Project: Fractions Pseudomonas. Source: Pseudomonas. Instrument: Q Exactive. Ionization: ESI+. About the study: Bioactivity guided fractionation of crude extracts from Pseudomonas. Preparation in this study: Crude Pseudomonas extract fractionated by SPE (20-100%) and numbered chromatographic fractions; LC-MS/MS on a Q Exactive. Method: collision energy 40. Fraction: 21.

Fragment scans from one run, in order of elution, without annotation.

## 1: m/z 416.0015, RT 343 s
m/z 120.044 [2] 259.998 [15] 261.997 [2] 295.969 [2] 296.963 [29] 388.006 [1] 416.001 [100].

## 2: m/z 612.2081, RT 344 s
m/z 442.038 [4] 443.048 [11] 470.074 [6] 513.132 [4] 541.122 [100] 612.208 [23].

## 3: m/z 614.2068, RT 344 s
m/z 444.042 [4] 445.045 [13] 472.069 [9] 515.123 [5] 542.121 [7] 543.120 [100] 614.204 [19].

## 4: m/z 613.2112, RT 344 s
m/z 443.042 [5] 444.053 [11] 471.075 [6] 541.118 [16] 542.125 [100] 613.212 [32].

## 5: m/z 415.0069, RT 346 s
m/z 120.044 [2] 258.000 [3] 259.005 [6] 259.997 [4] 261.001 [6] 294.967 [11] 295.970 [21] 387.012 [1] 415.007 [100].

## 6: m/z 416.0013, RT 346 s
m/z 258.991 [2] 259.998 [15] 261.995 [2] 295.969 [2] 296.963 [32] 379.036 [1] 416.002 [100].

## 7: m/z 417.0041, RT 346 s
m/z 111.078 [1] 120.044 [1] 137.005 [2] 221.038 [2] 259.997 [7] 261.002 [10] 296.963 [12] 297.966 [17] 409.391 [1] 417.004 [100].

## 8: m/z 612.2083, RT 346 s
m/z 443.047 [16] 470.073 [10] 513.087 [22] 541.122 [100] 612.208 [31].

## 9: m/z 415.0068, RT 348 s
m/z 258.001 [3] 259.004 [6] 259.997 [4] 261.001 [7] 294.966 [13] 295.970 [23] 387.011 [1] 415.007 [100].

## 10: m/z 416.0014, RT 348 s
m/z 120.044 [2] 259.998 [14] 261.993 [2] 295.969 [1] 296.963 [28] 388.005 [1] 416.001 [100].

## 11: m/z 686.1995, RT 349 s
m/z 91.057 [100] 93.054 [5] 149.044 [13] 167.055 [31] 168.056 [4] 225.043 [20] 227.040 [7] 239.095 [16] 285.010 [7] 287.006 [8] 299.061 [6] 359.027 [19] 360.026 [7] 361.028 [20] 521.944 [4] 612.491 [5].

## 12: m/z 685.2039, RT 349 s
m/z 91.057 [100] 92.056 [6] 149.045 [4] 167.055 [34] 225.043 [37] 226.043 [17] 227.022 [4] 239.095 [20] 240.095 [8] 285.009 [20] 286.013 [5] 299.060 [7] 300.064 [5] 342.998 [5] 343.997 [5] 355.070 [6] 359.029 [29] 360.029 [29].
